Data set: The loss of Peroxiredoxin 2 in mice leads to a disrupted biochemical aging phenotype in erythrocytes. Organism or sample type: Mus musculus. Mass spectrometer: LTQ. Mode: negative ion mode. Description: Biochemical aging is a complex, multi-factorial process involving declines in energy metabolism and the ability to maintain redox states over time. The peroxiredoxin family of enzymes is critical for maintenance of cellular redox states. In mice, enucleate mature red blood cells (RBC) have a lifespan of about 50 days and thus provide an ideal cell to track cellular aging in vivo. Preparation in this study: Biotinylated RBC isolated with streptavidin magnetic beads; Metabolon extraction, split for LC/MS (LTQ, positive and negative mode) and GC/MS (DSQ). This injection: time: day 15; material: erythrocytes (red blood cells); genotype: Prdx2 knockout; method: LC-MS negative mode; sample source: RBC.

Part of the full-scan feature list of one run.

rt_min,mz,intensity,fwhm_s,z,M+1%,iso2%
5.91,384.5,3.8e3,6,-,-,-
5.91,589.5,3.4e3,3,-,-,-
5.92,907.3,1.1e4,6,-,-,-
5.92,463.4,8.9e3,4,-,-,-
5.92,796.5,8.6e3,7,1,64,-
5.92,375.4,7.0e3,6,-,-,-
5.92,611.9,6.9e3,4,-,-,-
5.92,118.2,6.8e3,26,-,-,-
5.92,678.5,5.4e3,5,-,-,-
5.92,795.5,5.1e3,3,-,-,-
5.92,598.2,4.5e3,6,-,-,-
5.93,464.5,1.0e4,8,-,-,-
5.93,462.5,6.8e3,5,-,-,-
5.93,824.5,6.0e3,7,-,-,-
5.93,863.7,5.4e3,2,-,-,-
5.93,613.3,5.0e3,5,-,-,-
5.93,623.7,4.3e3,7,-,-,-
5.93,687.7,3.4e3,4,-,-,-
5.93,468.5,3.3e3,5,-,-,-
5.93,147.1,1.2e4,48,-,-,-
5.93,708.2,1.0e4,1,-,-,-
5.93,182.2,1.0e4,38,-,-,-
5.93,377.4,7.9e3,2,-,-,-
5.93,374.4,7.6e3,9,-,-,-
5.93,272.4,7.4e3,31,-,-,-
5.93,722.4,7.3e3,3,-,-,-
5.93,438.5,6.3e3,4,-,-,-
5.93,352.4,5.3e3,8,-,-,-
5.93,307.3,5.2e3,4,-,-,-
5.93,378.3,4.7e3,2,-,-,-
5.93,653.7,4.2e3,6,-,-,-
5.93,226.2,4.0e3,5,-,-,-
5.93,426.7,3.7e3,4,-,-,-
5.93,701.5,3.2e3,6,-,-,-
5.93,496.3,3.1e3,4,-,-,-
5.94,337.3,1.4e4,2,-,-,-
5.94,844.2,1.2e4,5,-,-,-
5.94,475.5,1.2e4,3,-,-,-
5.94,715.6,7.7e3,5,-,-,-
5.94,461.5,6.9e3,8,-,-,-
5.94,688.6,6.7e3,5,-,-,-
5.94,401.9,5.2e3,10,-,-,-
5.94,287.4,4.7e3,12,-,-,-
5.94,919.0,4.6e3,4,-,-,-
5.94,658.8,3.6e3,3,-,-,-
5.95,692.7,1.1e4,2,-,-,-
5.95,848.3,1.1e4,5,-,-,-
5.95,714.5,9.0e3,7,-,-,-
5.95,691.0,8.4e3,3,-,-,-
5.95,651.6,7.5e3,2,1,67,-
5.95,126.2,7.4e3,5,-,-,-
5.95,465.5,4.6e3,8,-,-,-
5.95,388.4,4.3e3,5,-,-,-
5.95,391.4,4.2e3,2,-,-,-
5.95,747.5,2.8e3,4,-,-,-
5.95,786.5,1.1e4,7,-,-,-
5.95,850.3,1.0e4,6,-,-,-
5.95,667.6,9.6e3,6,-,-,-
5.95,291.2,8.6e3,2,-,-,-
5.95,692.0,7.5e3,4,-,-,-
5.95,372.1,7.3e3,5,-,-,-
5.95,415.1,7.1e3,6,-,-,-
5.95,425.4,6.2e3,24,-,-,-
5.95,322.6,6.0e3,10,-,-,-
5.95,414.0,5.0e3,2,-,-,-
5.95,240.2,3.7e3,5,-,-,-
5.95,424.3,3.5e3,4,-,-,-
5.96,395.5,1.3e4,5,-,-,-
5.96,694.4,8.8e3,10,-,-,-
5.96,822.6,6.1e3,4,-,-,-
5.96,393.5,6.1e3,7,-,-,-
5.96,142.2,5.7e3,20,-,-,-
5.96,235.1,5.3e3,4,-,-,-
5.96,449.5,4.5e3,6,-,-,-
5.96,703.3,4.0e3,4,-,-,-
5.96,778.5,3.5e3,8,-,-,-
5.96,752.5,2.9e3,4,-,-,-
5.97,367.4,1.5e4,5,-,-,-
5.97,888.8,1.5e4,4,1,61,-
5.97,680.4,1.4e4,5,-,-,-
5.97,368.5,1.2e4,3,1,34,-
5.97,872.4,1.1e4,3,-,-,-
5.97,722.0,9.6e3,3,-,-,-
5.97,818.3,8.1e3,7,-,-,-
5.97,301.4,7.6e3,4,-,-,-
5.97,878.8,6.9e3,9,-,-,-
5.97,393.1,6.6e3,5,-,-,-
5.97,669.7,5.9e3,5,-,-,-
5.97,477.5,5.4e3,4,-,-,-
5.97,746.8,4.2e3,4,-,-,-
5.97,353.4,1.5e4,6,-,-,-
5.97,153.2,1.1e4,10,-,-,-
5.97,125.1,1.0e4,4,-,-,-
5.97,854.0,8.8e3,1,-,-,-
5.97,690.7,8.5e3,8,-,-,-
5.97,882.0,6.5e3,8,-,-,-
5.97,883.3,6.4e3,4,-,-,-
5.97,224.2,5.4e3,16,-,-,-
5.97,455.5,5.1e3,4,-,-,-
5.97,335.4,4.3e3,6,-,-,-
5.97,304.3,4.0e3,10,-,-,-
5.97,564.6,3.1e3,2,-,-,-
5.97,712.6,2.8e3,2,-,-,-
5.98,857.4,1.2e4,8,-,-,-
5.98,356.5,7.7e3,14,-,-,-
5.98,507.3,5.7e3,3,-,-,-
5.98,840.5,4.6e3,3,-,-,-
5.98,913.6,4.2e3,3,-,-,-
5.98,725.0,3.9e3,4,-,-,-
5.98,583.7,3.2e3,3,-,-,-
5.99,400.8,1.2e4,10,-,-,-
5.99,843.7,9.2e3,4,-,-,-
5.99,312.3,8.6e3,4,-,-,-
5.99,633.8,7.6e3,6,-,-,-
5.99,706.8,7.4e3,4,-,-,-
5.99,441.6,5.8e3,8,-,-,-
5.99,389.2,5.6e3,3,-,-,-
5.99,611.4,5.0e3,3,-,-,-
5.99,456.6,4.4e3,4,-,-,-
5.99,738.7,4.3e3,6,-,-,-
5.99,427.5,4.1e3,4,-,-,-
5.99,508.5,4.1e3,2,-,-,-
5.99,236.2,2.9e3,8,-,-,-
5.99,644.6,1.3e4,17,-,-,-
5.99,464.3,9.6e3,5,-,-,-
5.99,262.3,7.5e3,10,-,-,-
5.99,877.7,7.2e3,9,-,-,-
5.99,705.7,5.3e3,6,-,-,-
5.99,495.3,4.7e3,9,-,-,-
6.00,848.1,1.4e4,2,-,-,-
6.00,817.7,1.2e4,6,-,-,-
6.00,557.0,1.1e4,2,-,-,-
6.00,806.3,9.3e3,19,-,-,-
6.00,807.5,7.9e3,4,-,-,-
6.00,864.3,7.1e3,5,-,-,-
6.00,703.9,6.9e3,3,-,-,-
6.00,635.8,6.1e3,6,-,-,-
6.00,840.0,5.4e3,2,1,81,-
6.00,323.2,5.2e3,5,-,-,-
6.00,360.4,4.8e3,8,-,-,-
6.00,748.4,4.6e3,5,-,-,-
6.00,677.5,4.6e3,6,-,-,-
6.00,737.5,4.3e3,3,-,-,-
6.00,735.7,4.1e3,4,-,-,-
6.01,556.3,1.5e4,3,-,-,-
6.01,355.4,9.8e3,5,-,-,-
6.01,890.5,5.1e3,3,-,-,-
6.01,809.3,3.9e3,3,-,-,-
6.01,591.7,3.4e3,5,-,-,-
6.01,867.2,1.5e4,8,-,-,-
6.01,314.3,1.5e4,5,-,-,-
6.01,556.0,1.4e4,3,-,-,-
6.01,329.8,8.8e3,4,-,-,-
6.01,863.4,7.9e3,3,-,-,-
6.01,664.8,7.9e3,6,-,-,-
6.01,540.1,7.1e3,2,-,-,-
6.01,443.0,6.8e3,11,-,-,-
6.01,486.0,6.0e3,2,-,-,-
6.01,553.2,6.0e3,3,1,53,-
6.01,341.5,4.8e3,3,-,-,-
6.01,371.3,4.8e3,4,-,-,-
6.01,362.5,4.6e3,4,-,-,-
6.01,432.4,3.6e3,3,-,-,-
6.01,675.0,2.9e3,4,-,-,-
6.02,399.1,1.3e4,4,-,-,-
6.02,354.6,1.2e4,8,-,-,-
6.02,848.5,8.0e3,4,-,-,-
6.02,415.0,8.0e3,5,-,-,-
6.02,709.4,7.8e3,6,-,-,-
6.02,366.6,7.7e3,4,-,-,-
6.02,429.0,7.1e3,14,-,-,-
6.02,500.2,5.2e3,6,-,-,-
6.02,140.3,4.9e3,8,-,-,-
6.02,394.5,2.6e3,3,-,-,-
6.02,376.3,2.6e3,3,-,-,-
6.03,836.1,1.2e4,3,1,59,-
6.03,695.0,9.9e3,3,-,-,-
6.03,128.3,7.4e3,2,-,-,-
6.03,731.6,7.0e3,8,-,-,-
6.03,673.6,4.5e3,4,-,-,-
6.03,292.2,3.7e3,11,-,-,-
6.03,573.7,3.6e3,2,-,-,-
6.03,280.4,1.2e4,22,-,-,-
6.03,872.0,1.1e4,2,-,-,-
6.03,130.2,6.1e3,10,-,-,-
6.03,415.5,5.7e3,5,-,-,-
6.03,455.3,4.5e3,6,-,-,-
6.03,457.2,4.5e3,3,-,-,-
6.03,491.1,3.4e3,4,-,-,-
6.04,660.7,1.5e4,28,-,-,-
6.04,868.2,1.3e4,10,-,-,-
6.04,763.6,1.2e4,8,-,-,-
6.04,301.1,9.2e3,16,-,-,-
6.04,882.2,8.6e3,6,-,-,-
6.04,619.9,6.9e3,5,-,-,-
6.04,393.7,6.3e3,2,-,-,-
6.04,453.5,5.9e3,4,-,-,-
6.04,687.9,5.9e3,6,-,-,-
6.04,414.0,4.3e3,5,-,-,-
6.04,655.4,4.1e3,6,-,-,-
